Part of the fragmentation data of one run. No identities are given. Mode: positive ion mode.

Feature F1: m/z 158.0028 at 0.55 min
strong (>30%): 125.002 106.992 97.008
medium (5-30%): 78.997
weak (<5%): 158.003 148.018

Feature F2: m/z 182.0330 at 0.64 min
strong (>30%): 117.990 136.001
medium (5-30%): 141.006 159.017 99.980

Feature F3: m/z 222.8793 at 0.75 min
strong (>30%): 164.921 199.989 181.978
medium (5-30%): 102.022 205.098 100.024 120.032
weak (<5%): 204.994 142.939 84.012 149.024 120.024 205.062 101.060

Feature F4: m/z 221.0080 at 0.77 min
strong (>30%): 179.981 197.992 100.024
medium (5-30%): 118.035 82.014 202.997
weak (<5%): 221.008 161.970

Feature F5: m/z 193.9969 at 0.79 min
strong (>30%): 100.024 179.981 118.035
medium (5-30%): 135.044 82.014 188.991 130.017 170.982
weak (<5%): 179.950 91.024 176.107 85.029 99.044 176.071

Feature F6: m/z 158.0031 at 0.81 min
strong (>30%): 125.003 106.992 97.008
medium (5-30%): 78.997
weak (<5%): 84.960 158.003

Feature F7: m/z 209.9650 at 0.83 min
strong (>30%): 148.019 130.008 97.008
medium (5-30%): 120.024 190.954 172.943 78.997
weak (<5%): 192.065 102.013 154.932

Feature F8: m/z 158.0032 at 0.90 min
strong (>30%): 125.003 106.992 97.008
medium (5-30%): 78.997
weak (<5%): 158.003 148.019

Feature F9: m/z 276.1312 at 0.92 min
strong (>30%): 140.075 141.079 139.072
medium (5-30%): 276.130

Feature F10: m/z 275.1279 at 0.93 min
strong (>30%): 139.072 140.075
medium (5-30%): 138.069 141.079

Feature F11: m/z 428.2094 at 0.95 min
strong (>30%): 246.120 245.117 247.124 228.110
medium (5-30%): 227.106 229.113 184.092 200.087 199.111 185.096
weak (<5%): 201.090 183.088 200.114 198.108

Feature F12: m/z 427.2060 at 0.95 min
strong (>30%): 245.117 246.120 227.106 244.114
medium (5-30%): 228.110 247.124 226.103 184.092 183.089 200.087 199.084 198.108 199.111 229.113

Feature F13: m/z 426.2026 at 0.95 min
strong (>30%): 245.117 244.114 246.120 227.106
medium (5-30%): 226.103 243.110 228.110 183.089 184.093 247.123 198.108 225.100 199.084 200.087

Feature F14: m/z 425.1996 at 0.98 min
strong (>30%): 244.114 245.117 243.110 226.103
medium (5-30%): 227.106 246.120 407.102 225.100 183.089 407.150 228.110 389.095 379.114 182.084

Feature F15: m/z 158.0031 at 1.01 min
strong (>30%): 125.003 106.992 97.008
medium (5-30%): 78.997 98.097
weak (<5%): 98.060 158.003 116.071 148.019

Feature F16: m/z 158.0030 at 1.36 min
strong (>30%): 125.003 106.992 97.008
medium (5-30%): 78.997 98.060
weak (<5%): 112.112 140.071 158.003 112.076 148.018 116.071

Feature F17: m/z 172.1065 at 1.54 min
strong (>30%): 125.098 126.101
weak (<5%): 137.069 172.107 108.071 154.086 112.076 148.977 155.080 130.086

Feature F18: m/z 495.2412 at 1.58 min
strong (>30%): 144.075 143.072 145.079 211.110 175.089
medium (5-30%): 193.100 210.107 192.096 131.072 174.086 149.082 212.114 132.075 194.103

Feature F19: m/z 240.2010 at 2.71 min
strong (>30%): 75.091 76.095
medium (5-30%): 240.197 222.112 137.119 222.076 222.149 90.110
weak (<5%): 194.081 91.113 121.088 204.103 136.115 95.049

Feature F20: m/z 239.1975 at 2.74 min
strong (>30%): 75.091 76.095
medium (5-30%): 221.129 90.110 203.119 136.115 239.199
weak (<5%): 100.076 207.113 177.139 140.034 89.107 221.095 137.118

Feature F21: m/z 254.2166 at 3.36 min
strong (>30%): 90.110 89.107 91.113
medium (5-30%): 254.213 88.103 207.207 137.119 136.115
weak (<5%): 236.093 208.097 236.127 208.211 236.212

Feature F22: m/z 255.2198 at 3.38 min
strong (>30%): 90.110 91.113 89.107
medium (5-30%): 255.220 137.119 208.211 124.076
weak (<5%): 196.097 237.124 136.115 209.080 138.122 238.107 191.070

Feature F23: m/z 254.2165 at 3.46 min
strong (>30%): 90.110 89.107 91.113
medium (5-30%): 254.216 88.103 236.092 236.128
weak (<5%): 208.097 237.124 180.102 136.116 137.119 194.080 190.085

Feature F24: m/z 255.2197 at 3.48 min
strong (>30%): 90.110 91.113 89.107
medium (5-30%): 255.219
weak (<5%): 191.106 191.070 163.075 237.109 135.080 237.074 238.107 219.100 149.096 177.091

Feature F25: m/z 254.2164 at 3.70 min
strong (>30%): 90.110 89.107 254.213 91.113
medium (5-30%): 88.103 236.092 208.097 236.128
weak (<5%): 136.115 222.076 162.091 190.085 178.159 194.080

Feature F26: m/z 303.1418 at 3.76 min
strong (>30%): 303.138
weak (<5%): 285.158 285.122 268.125 119.086 95.049 157.101 95.085 193.086 159.081 171.117 135.080 125.059 151.075

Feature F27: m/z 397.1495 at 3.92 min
strong (>30%): 397.152 379.141 315.123 333.134 361.130 287.128 273.112 269.118 227.107 255.102 241.123 215.106 380.136
medium (5-30%): 199.112

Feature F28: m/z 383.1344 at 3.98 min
strong (>30%): 365.125 319.118 347.113 273.113 301.108 301.144 337.130 347.151 259.097 231.101 255.102 227.106 213.092 187.112

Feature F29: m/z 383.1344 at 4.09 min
strong (>30%): 319.118 365.122 273.113 347.113 301.108 301.144 347.151 337.130 365.170 131.071 259.097 231.102 245.117 291.124

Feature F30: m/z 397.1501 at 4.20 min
strong (>30%): 397.145 379.139 333.134 361.129 315.123 287.128
medium (5-30%): 269.117 351.146 273.112 245.117 241.123 189.092 343.118 231.102

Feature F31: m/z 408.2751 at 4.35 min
strong (>30%): 408.279 278.212 390.265
medium (5-30%): 372.254 126.091 390.158 391.139
weak (<5%): 373.124 152.107 153.116 260.201 344.153 372.147 327.121

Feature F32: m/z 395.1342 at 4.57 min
strong (>30%): 395.131 377.161 377.123 331.118 331.155 359.150 313.144 285.113
medium (5-30%): 359.112 271.133 303.124 349.166 285.149 349.127

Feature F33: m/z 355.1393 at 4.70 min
strong (>30%): 291.123 245.117 273.113 337.129 319.118 309.134 203.107 231.102 273.149 217.123 263.128 157.101 187.112 227.107

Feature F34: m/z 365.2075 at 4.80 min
strong (>30%): 365.208
medium (5-30%): 347.152 301.145
weak (<5%): 321.181 329.140 281.150 347.113 283.133 231.152 319.156 199.112 255.139 273.149 93.070

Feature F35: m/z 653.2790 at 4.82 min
strong (>30%): 653.279
medium (5-30%): 479.189 445.183 421.184 635.268
weak (<5%): 567.204 375.179 617.260 433.183 461.178 599.252 335.147 449.180 399.179

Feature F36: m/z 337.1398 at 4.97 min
strong (>30%): 245.093
medium (5-30%): 287.103 305.114 259.109 241.098 319.155 277.119 319.117 273.149 217.098 301.143 227.082 273.113 291.123

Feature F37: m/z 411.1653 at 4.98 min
strong (>30%): 393.155 329.139 375.143 347.150 301.144 287.127 357.134 376.141 283.133 215.108 203.107 241.123 135.080 269.117

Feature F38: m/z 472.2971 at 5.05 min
strong (>30%): 287.268 385.236 403.246 305.279 100.102 86.087 185.182 85.083 101.106 184.179 115.121 157.160 128.125 142.140

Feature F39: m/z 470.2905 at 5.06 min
strong (>30%): 285.262 383.229 401.240 303.273 100.102 85.083 183.175 99.099 286.265 417.152 114.118 84.080 435.165 156.157

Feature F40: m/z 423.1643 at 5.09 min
strong (>30%): 423.162 405.154 359.150
medium (5-30%): 387.138 341.138 313.144 377.159 299.127 123.081 109.065 215.107 253.123 331.154 295.133

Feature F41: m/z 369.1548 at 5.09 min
strong (>30%): 333.133 351.145 305.138 369.151 287.128 259.133 245.117 217.122 352.145 315.123 171.117 203.107 277.144 334.135

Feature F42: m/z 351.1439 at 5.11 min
strong (>30%): 351.142 333.134 287.128
medium (5-30%): 305.139 315.123 333.171 241.122 259.133 269.118 199.112 315.159 171.117 157.101 245.117

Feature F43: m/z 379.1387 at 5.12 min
strong (>30%): 379.136
medium (5-30%): 361.167 361.128 315.159 315.123 343.155 297.149 333.133 241.122 269.118 269.154 287.128 343.117 259.133

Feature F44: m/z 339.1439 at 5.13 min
strong (>30%): 339.142
medium (5-30%): 321.134 275.128 229.122 257.118 303.123 215.107 293.139 233.117 321.170 303.159 187.112 173.097 261.112

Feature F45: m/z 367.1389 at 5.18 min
strong (>30%): 367.136 349.128 303.123 349.165 331.154 303.160
medium (5-30%): 275.128 331.117 285.148 257.117 321.133 229.123 257.154 285.112

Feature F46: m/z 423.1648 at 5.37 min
strong (>30%): 405.149 359.148 313.144 341.142 341.171 377.155 271.133 109.065 267.140 387.186 387.138 159.080 95.049 299.128

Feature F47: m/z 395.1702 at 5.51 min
strong (>30%): 395.168 377.160 331.154 359.149 313.144 285.149
medium (5-30%): 243.138 271.133 349.165 289.143 341.138 171.117 135.081 225.128

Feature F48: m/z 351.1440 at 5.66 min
strong (>30%): 351.142 333.133
medium (5-30%): 333.170 305.138 287.164 287.128 315.159 247.131 259.134 315.123 289.143 269.153 245.117 157.101

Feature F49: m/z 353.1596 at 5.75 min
strong (>30%): 353.157 335.149 289.144 317.138 275.128
medium (5-30%): 243.139 229.123 307.154 271.133 247.134 233.081 261.149 317.175 187.112

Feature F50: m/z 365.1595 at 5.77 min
strong (>30%): 365.157 347.149 301.143
medium (5-30%): 329.138 319.155 255.138 283.133 273.149 259.133 347.186 241.122 213.127 157.101 329.175

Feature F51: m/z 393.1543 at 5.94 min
strong (>30%): 393.152
medium (5-30%): 375.143 375.181 329.138 329.176 311.164 347.148 357.171 107.086 145.101 269.155 109.065 269.117 283.169

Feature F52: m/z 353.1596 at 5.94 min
strong (>30%): 353.157 335.149 289.144 317.138 271.133
medium (5-30%): 307.153 243.138 229.123 261.148 275.127 247.133 187.112 245.154 203.107

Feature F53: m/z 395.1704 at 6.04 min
strong (>30%): 395.167 377.158 331.154 313.143
medium (5-30%): 285.149 378.199 359.149 349.164 361.166 257.153 271.133 335.148 317.139 303.160

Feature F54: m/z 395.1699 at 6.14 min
strong (>30%): 395.167 377.157 331.154 313.143 359.149
medium (5-30%): 285.148 271.133 349.164 303.160 243.138 97.065 299.128 83.049 317.138

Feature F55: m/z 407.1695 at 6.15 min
strong (>30%): 407.168
medium (5-30%): 99.044 389.155 343.154 375.142 389.204 297.148 371.143 315.159 361.165 109.065 343.191 171.117 325.180

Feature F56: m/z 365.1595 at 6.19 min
strong (>30%): 365.157 347.149
medium (5-30%): 301.143 319.154 347.186 329.138 273.149 255.138 329.175 283.169 259.133 283.133 301.180 119.086

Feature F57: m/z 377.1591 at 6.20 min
strong (>30%): 377.157
medium (5-30%): 359.148 313.143 331.154 359.186 313.180 285.149 341.172 83.049 341.138 271.133 295.132 267.140 161.096

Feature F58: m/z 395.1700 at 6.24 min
strong (>30%): 377.155 331.154 359.148 313.144 243.139 271.133 303.159 107.086 285.148 313.180 171.116 359.189 349.164 377.197

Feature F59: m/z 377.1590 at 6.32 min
strong (>30%): 377.157
medium (5-30%): 359.148 313.143 331.154 359.186 285.149 171.116 267.138 119.086 313.180 341.141 95.086 341.171 157.102

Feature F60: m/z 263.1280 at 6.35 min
strong (>30%): 263.126 217.122 151.076
medium (5-30%): 175.112 189.127 235.133 121.065 245.117 135.080 199.112 105.070 171.117 203.107 83.049

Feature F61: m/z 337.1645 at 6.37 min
strong (>30%): 337.163
medium (5-30%): 319.154 273.148 291.159 301.143 231.138 255.138 245.153 259.133 145.101 217.122 277.143 171.117 227.143

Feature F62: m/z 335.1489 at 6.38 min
strong (>30%): 335.147
medium (5-30%): 317.175 317.138 289.143 271.133 271.169 243.138 299.164 229.122 159.117 299.128 131.088 157.102 225.128

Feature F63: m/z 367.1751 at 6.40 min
strong (>30%): 367.172 349.164 331.154 303.159 285.148
medium (5-30%): 350.165 257.154 243.137 289.143 313.144 176.143 332.156 95.049 321.170

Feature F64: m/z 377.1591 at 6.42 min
strong (>30%): 377.157 331.154
medium (5-30%): 359.148 257.117 313.144 359.186 239.106 213.127 249.085 285.148 341.172 229.122 277.080 211.112

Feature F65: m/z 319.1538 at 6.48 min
strong (>30%): 319.152
medium (5-30%): 301.144 273.148 255.138 301.180 213.127 259.132 171.117 157.101 227.143 185.132 199.111 283.137 241.123

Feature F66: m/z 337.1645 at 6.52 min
strong (>30%): 337.163
medium (5-30%): 319.154 273.149 291.159 301.143 245.154 255.138 231.138 157.101 217.122 185.133 227.143 213.127 145.101

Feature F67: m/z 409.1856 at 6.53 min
strong (>30%): 409.182 345.170
medium (5-30%): 391.173 373.165 107.085 327.160 331.154 83.049 121.101 299.165 149.096 123.081 159.117 392.179

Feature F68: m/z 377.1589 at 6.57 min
strong (>30%): 377.157
medium (5-30%): 359.148 359.186 341.175 313.144 331.154 313.180 119.086 285.149 267.138 107.086 157.101 331.191 93.070

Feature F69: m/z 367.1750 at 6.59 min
strong (>30%): 367.173
medium (5-30%): 303.159 349.165 331.154 285.148 350.166 332.157 237.110 95.086 133.101 257.155 321.170 243.139 159.117

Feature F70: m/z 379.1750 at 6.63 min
strong (>30%): 379.173 361.164
medium (5-30%): 315.159 343.154 269.153 273.148 333.170 297.149 301.144 255.138 343.191 319.155 287.164 173.096

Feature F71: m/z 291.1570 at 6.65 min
strong (>30%): 291.157
medium (5-30%): 273.149 245.154 227.143 231.138 135.080 273.112 171.117 145.101 245.117 157.102 273.185 105.070 185.133

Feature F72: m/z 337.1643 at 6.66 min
strong (>30%): 337.163 319.154 273.149
medium (5-30%): 301.144 291.159 231.138 245.154 259.133 255.138 161.096 213.127 145.101 277.144 227.144

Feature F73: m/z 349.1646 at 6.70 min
strong (>30%): 349.163 331.154
medium (5-30%): 285.149 303.159 257.154 331.191 313.143 243.138 119.086 157.101 313.180 285.184 239.143 289.143

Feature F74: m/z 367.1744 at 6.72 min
strong (>30%): 367.173
medium (5-30%): 349.165 303.160 285.149 237.110 331.154 257.154 321.171 243.139 161.096 201.128 289.143 331.192 95.086

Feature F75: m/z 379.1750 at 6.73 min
strong (>30%): 379.172 361.164
medium (5-30%): 315.159 255.138 343.154 333.170 287.165 301.143 297.149 269.153 121.101 161.096 119.085 109.065

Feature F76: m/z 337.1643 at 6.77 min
strong (>30%): 337.163 319.154
medium (5-30%): 273.149 291.159 301.143 245.154 231.138 259.133 319.191 255.138 301.180 159.117 203.107 133.101

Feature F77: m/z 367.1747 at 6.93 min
strong (>30%): 367.173
medium (5-30%): 303.160 349.165 285.149 331.155 123.080 332.157 237.110 289.144 257.154 350.167 121.101 307.154 159.117

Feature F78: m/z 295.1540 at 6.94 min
strong (>30%): 295.152 277.144 231.138 121.101 259.133
medium (5-30%): 237.110 191.107 217.123 249.148 175.112 107.086 111.044 189.127 119.086

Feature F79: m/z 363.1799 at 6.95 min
strong (>30%): 363.178 345.170
medium (5-30%): 299.164 327.159 317.175 281.153 271.169 107.085 257.154 95.086 345.133 145.101 173.096 119.086

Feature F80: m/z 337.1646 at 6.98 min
strong (>30%): 337.163 259.133 319.154 273.149 301.144
medium (5-30%): 291.159 213.128 231.138 107.086 319.190 109.101 255.139 159.117 301.179

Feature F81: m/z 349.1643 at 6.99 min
strong (>30%): 349.162 331.154
medium (5-30%): 303.159 285.149 331.191 257.154 313.144 157.101 159.117 313.180 243.139 119.086 187.112 185.132

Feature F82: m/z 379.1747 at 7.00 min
strong (>30%): 379.173
medium (5-30%): 361.164 315.159 133.101 343.154 361.202 333.169 107.086 297.149 159.117 315.196 123.081 95.086 319.154

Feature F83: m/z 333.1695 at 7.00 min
strong (>30%): 333.168
medium (5-30%): 315.159 269.153 287.164 315.122 241.158 185.133 297.148 227.143 171.117 133.101 245.153 145.102 213.128

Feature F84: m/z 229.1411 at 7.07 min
strong (>30%): 229.141
medium (5-30%): 109.065 125.096 107.086 81.070 183.117 151.112 123.117 109.101 123.081 147.117 93.070 111.081 133.101

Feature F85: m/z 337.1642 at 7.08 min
strong (>30%): 337.163 319.154 273.149
medium (5-30%): 291.159 245.154 231.138 145.101 107.086 159.117 319.190 119.086 301.144 171.117 123.080

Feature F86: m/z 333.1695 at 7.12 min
strong (>30%): 333.168
medium (5-30%): 315.159 269.154 287.164 297.148 157.101 227.143 119.085 145.101 241.159 171.117 213.127 273.149 255.138

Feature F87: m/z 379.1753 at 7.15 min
strong (>30%): 379.173 133.101
medium (5-30%): 361.162 107.086 315.159 333.171 151.112 361.202 145.101 95.086 343.154 93.070 109.065 269.154

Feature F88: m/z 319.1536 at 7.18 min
strong (>30%): 319.152
medium (5-30%): 301.143 301.180 273.148 255.138 259.133 213.127 157.101 171.117 283.138 231.137 283.169 145.101 131.085

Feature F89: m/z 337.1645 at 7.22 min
strong (>30%): 337.163 319.154 235.133
medium (5-30%): 273.149 319.190 291.159 301.180 151.075 301.143 259.134 245.153 119.086 159.117 123.081

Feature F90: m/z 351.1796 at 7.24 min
strong (>30%): 351.178 101.060
medium (5-30%): 333.169 287.164 315.159 293.136 291.158 305.174 273.148 245.154 269.154 159.117 107.086 171.116

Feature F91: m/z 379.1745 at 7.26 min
strong (>30%): 379.172
medium (5-30%): 361.164 315.159 343.154 107.086 333.170 297.148 361.202 145.101 159.117 133.101 109.065 343.191 273.148

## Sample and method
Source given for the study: environmental samples
Instrument: Q Exactive
Study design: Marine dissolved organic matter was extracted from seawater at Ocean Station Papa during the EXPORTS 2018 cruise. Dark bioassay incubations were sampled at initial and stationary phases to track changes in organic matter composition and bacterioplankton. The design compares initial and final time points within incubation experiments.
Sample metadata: setting: dark incubation experiment; time: initial; extract: PPL solid-phase extraction, methanol eluate; material: seawater dissolved organic matter extract
Project: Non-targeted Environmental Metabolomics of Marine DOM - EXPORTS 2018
